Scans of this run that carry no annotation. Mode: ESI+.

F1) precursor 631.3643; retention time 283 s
strong (>30%): 103.0742 117.0893 161.1145 177.1122 628.9077 629.4070
medium (5-30%): 312.1976 323.1935 459.8343 466.7970

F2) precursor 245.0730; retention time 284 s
strong (>30%): 178.9774 203.9978 207.0564 212.1961 222.9007 223.0468 227.1560 232.9758 240.8323
medium (5-30%): 214.1156

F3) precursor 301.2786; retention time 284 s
strong (>30%): 231.9328 240.2310 283.1729 301.2820
medium (5-30%): 217.0810 235.0985 250.8736 254.8847 282.0806 299.2474

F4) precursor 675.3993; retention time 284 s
strong (>30%): 103.0726 675.4026
medium (5-30%): 104.0763 184.0647 476.9904 519.6104 522.1270 558.1597 666.0936 672.9277

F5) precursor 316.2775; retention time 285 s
strong (>30%): 280.2607 281.2624
medium (5-30%): 94.0677 250.2528 262.2505 263.2436 278.2549 280.2309 298.2697 299.2743

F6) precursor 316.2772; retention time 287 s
strong (>30%): 280.2618 298.2730
medium (5-30%): 95.0855 250.2524 263.2332 278.2477 281.2611 299.2732
weak (<5%): 262.2513 299.1640

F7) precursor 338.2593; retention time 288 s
strong (>30%): 233.0695 255.9117 269.9151 277.0464 286.1830 303.2296 306.8924 310.9113 319.8957 335.8833

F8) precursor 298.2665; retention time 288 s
strong (>30%): 280.2621
medium (5-30%): 85.0668 95.0881 106.0620 120.0876 229.1110 251.2562 278.2488 281.2579 283.1679

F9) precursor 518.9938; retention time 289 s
strong (>30%): 103.0766 397.1653 456.0058 456.4909 498.4840 499.9067 500.2820 507.4999 508.3066 516.5009

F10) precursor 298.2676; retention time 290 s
strong (>30%): 280.2607
medium (5-30%): 203.0203 237.1441 263.8881 272.9326 276.1152 278.2522 279.1620 280.9204 281.9068

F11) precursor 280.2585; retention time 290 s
strong (>30%): 95.0874 97.0649 98.0646 175.0434 181.0825 204.9242 222.8900 223.9285 260.9185 263.1639

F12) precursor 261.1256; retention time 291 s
strong (>30%): 207.0542 229.9088 231.9266 245.0779 259.1390

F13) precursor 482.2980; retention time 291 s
strong (>30%): 103.0751 117.0914 133.0849 147.1036 161.1161
medium (5-30%): 87.0459 87.0792 104.0755 353.2168 428.2830

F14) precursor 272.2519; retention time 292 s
strong (>30%): 254.2458
medium (5-30%): 117.0518 123.1171 125.1295 133.0651 153.0477 224.2456 231.9330 254.1779 255.2525

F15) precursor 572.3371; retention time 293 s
strong (>30%): 572.3430
medium (5-30%): 103.0750 117.0917 133.0895 569.3301 569.8355
weak (<5%): 89.0589 147.1013 251.1878 433.2343

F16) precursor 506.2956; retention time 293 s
strong (>30%): 506.3029
medium (5-30%): 103.0738 117.0907 147.1013 161.1139 191.1268 422.0020 503.2997 503.8239 504.6143

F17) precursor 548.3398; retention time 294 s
strong (>30%): 103.0765 117.0905 150.0950 161.1174 177.1128 192.1313 239.1497 534.6283
medium (5-30%): 399.2601 403.2161

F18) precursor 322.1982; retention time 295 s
strong (>30%): 140.0361
medium (5-30%): 133.0636 229.0680 243.0803 265.8901 270.9112 277.0939 281.9992 282.9078 299.8976

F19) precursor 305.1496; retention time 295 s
strong (>30%): 305.1541
medium (5-30%): 148.0396 151.1082 204.8743 209.0727 245.0811 259.9326 283.2648 284.2872 287.1565

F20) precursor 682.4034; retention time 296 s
strong (>30%): 682.4125
medium (5-30%): 103.0760 223.0827 353.1407 371.0740 374.1243 429.8487 612.3205 631.6339 679.9412

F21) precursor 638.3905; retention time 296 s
strong (>30%): 638.3842
medium (5-30%): 405.2568 409.0000 411.4456 479.2483 567.2745 587.6044 635.7299 635.9193 636.6928

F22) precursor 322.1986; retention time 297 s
strong (>30%): 140.0359 322.2020
medium (5-30%): 84.0804 109.0999 142.0409 191.9413 207.0512 212.9142 217.0281 298.9117

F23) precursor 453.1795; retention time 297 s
strong (>30%): 117.0901 145.0494 146.0913 182.9965 262.1544 297.1880 332.8515 355.8658 399.3503 407.8561

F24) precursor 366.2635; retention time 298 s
strong (>30%): 156.0768 269.8596 286.3202 294.8633 348.2512 348.3744 349.2498 355.9600
medium (5-30%): 236.1211 359.6992

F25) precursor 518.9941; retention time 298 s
strong (>30%): 353.9998 389.8628 408.8553 421.2023 423.0520 498.4903 507.4962 516.9969
medium (5-30%): 107.1062 291.1047

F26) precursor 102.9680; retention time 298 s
strong (>30%): 79.0177 84.9577 88.0228 97.0290
medium (5-30%): 81.0148 102.9697

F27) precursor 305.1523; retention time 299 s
strong (>30%): 113.0626 168.0525 187.1736 193.0141 254.9060 263.2061 267.2596 283.1596 286.2752 287.2013

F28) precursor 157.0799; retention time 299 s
strong (>30%): 115.9707 134.0142 157.0832
medium (5-30%): 102.9656 106.9917 133.9751 136.1553 142.9826

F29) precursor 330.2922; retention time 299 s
strong (>30%): 294.2775 312.2818
medium (5-30%): 95.0883 133.0988 193.1915 245.9286 292.2682 295.2746 309.1802 322.8837

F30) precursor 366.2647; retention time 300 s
strong (>30%): 156.0748 366.2691
medium (5-30%): 110.0713 313.1496 313.3472 321.8292 328.8640 338.9595 348.2551 357.8958

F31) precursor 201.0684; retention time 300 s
strong (>30%): 121.1037 141.9562 150.9861 165.0022 176.9710 191.1082

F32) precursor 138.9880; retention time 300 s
strong (>30%): 84.9573 102.9690 120.9788

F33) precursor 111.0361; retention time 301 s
strong (>30%): 88.0226 97.0365
medium (5-30%): 74.9756 92.9460 97.0711

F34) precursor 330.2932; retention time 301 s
strong (>30%): 264.2701 294.2800
medium (5-30%): 207.9008 274.2526 282.8906 292.2618 295.2789 311.1180 312.2925 326.8693

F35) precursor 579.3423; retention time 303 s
strong (>30%): 89.0571 103.0769 104.0792 117.0914 147.1021 161.1169 177.1098 576.3312 576.8732 577.3592

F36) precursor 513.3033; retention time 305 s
strong (>30%): 103.0733 117.0897 161.1162 177.1081 179.1265 347.2191 482.9543 510.3159 510.8128 511.3061

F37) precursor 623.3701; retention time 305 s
strong (>30%): 623.3788
medium (5-30%): 117.0900 199.0906 211.1794 268.1546 297.1873 321.3793 338.9635 620.9317 621.4157

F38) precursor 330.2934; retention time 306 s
strong (>30%): 274.2495 294.2773 295.2800
medium (5-30%): 107.0860 195.1257 219.2104 292.2590 312.2819 312.9430 330.2960

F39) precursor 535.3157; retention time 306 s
strong (>30%): 103.0752 117.0908 177.1133 459.3176 532.8427 533.3223
medium (5-30%): 161.1146 249.1660 512.0035 532.3002

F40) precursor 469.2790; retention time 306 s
strong (>30%): 469.2847
medium (5-30%): 89.0582 117.0863 147.1063 370.8803 371.8800 417.2499 461.2241 466.7832 467.2682

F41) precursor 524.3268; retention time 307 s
strong (>30%): 103.0755 147.1017 194.1270 216.1320 416.9022 423.0346 456.8274 477.4023 500.2159 507.5053

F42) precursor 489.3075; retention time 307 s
strong (>30%): 103.0771 117.0912 131.1051 133.0880 177.1103 195.1257 351.8432 447.2707 487.2552 487.3399

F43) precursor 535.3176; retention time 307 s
strong (>30%): 535.3239
medium (5-30%): 103.0769 277.1467 322.8993 464.0081 473.8269 489.3147 504.7896 525.9962 533.3145

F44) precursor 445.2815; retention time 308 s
strong (>30%): 80.0571 175.1313 177.1096 209.1193 226.8948 261.1135 280.1657 306.8518 404.8498 443.2973

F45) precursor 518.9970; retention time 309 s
strong (>30%): 179.0146 323.1228 366.3600 395.8971 424.8253 439.7183 463.2196 508.4984 516.7822 517.2987

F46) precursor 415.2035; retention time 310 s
strong (>30%): 119.0842
medium (5-30%): 103.0550 107.0877 120.0882 135.0776 136.0876 181.1076 407.9242 415.2063
weak (<5%): 371.2151

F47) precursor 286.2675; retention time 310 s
strong (>30%): 268.2622
medium (5-30%): 97.1035 178.0615 185.0370 225.1437 230.9294 236.0958 248.9462 269.2616 286.2715

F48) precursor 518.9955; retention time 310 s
strong (>30%): 274.0719 498.4798 507.4897 516.3085 516.4989
medium (5-30%): 133.0863 353.8251 469.4633 499.0204 517.3053

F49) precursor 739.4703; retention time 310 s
strong (>30%): 127.0078 147.1053 286.0935 343.0147 382.3813 439.4789 453.0255 529.2633 611.4919 657.2524

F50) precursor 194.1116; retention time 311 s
strong (>30%): 95.0526 167.0670 176.9805
medium (5-30%): 123.0826 136.0457 136.0754 143.9602 152.9722 158.9741 185.0264

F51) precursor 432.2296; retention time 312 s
strong (>30%): 119.0843 415.2130
medium (5-30%): 120.0888 135.0793 147.0657 281.1352 295.1166 300.1111 367.1438 416.2173

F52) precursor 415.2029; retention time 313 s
strong (>30%): 119.0852
medium (5-30%): 135.0841 199.1068 315.8388 357.0176 358.8166 369.3822 388.8734 398.8466 412.7636

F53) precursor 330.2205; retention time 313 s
strong (>30%): 130.0509 148.0593 328.3609
medium (5-30%): 99.1175 102.0522 148.1277 149.0562 271.8751 272.8822 312.1950

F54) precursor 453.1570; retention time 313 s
strong (>30%): 89.0592 103.0764 117.0902 133.1051 147.0994 174.0692 216.1397 327.9007 409.2754 410.2761

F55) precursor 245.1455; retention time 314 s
strong (>30%): 245.1493
medium (5-30%): 165.9905 186.8964 194.9124 209.0691
weak (<5%): 231.2782 232.1944 232.8192

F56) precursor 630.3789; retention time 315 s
strong (>30%): 630.3858
medium (5-30%): 103.0759 147.1004 175.1352 177.1101 260.1555 293.2017 627.9025 628.4109
weak (<5%): 131.1066

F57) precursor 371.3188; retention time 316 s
strong (>30%): 268.2614
medium (5-30%): 269.2672 371.3211
weak (<5%): 335.8388 369.1962

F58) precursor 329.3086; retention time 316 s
strong (>30%): 268.2609
medium (5-30%): 153.1219 269.2702 297.8930
weak (<5%): 95.0862 109.1016 221.9091 266.2084 273.8911 310.2253

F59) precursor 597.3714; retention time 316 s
strong (>30%): 103.0738 117.0895 191.1343
medium (5-30%): 131.1049 133.0877 147.0970 161.1169 177.1138 205.1403 543.8080

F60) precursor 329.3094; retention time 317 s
strong (>30%): 268.2610 329.3141
medium (5-30%): 269.2722
weak (<5%): 162.9038 211.1941 214.2180 215.8852 236.8693 295.2184 309.9878

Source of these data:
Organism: Homo sapiens
MS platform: maXis
Run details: clinical group: healthy; method: C18 reverse phase, ESI positive, maXis; material: facial skin swab; extract: ethanol-water 1:1
Project: Shiseido skin samples
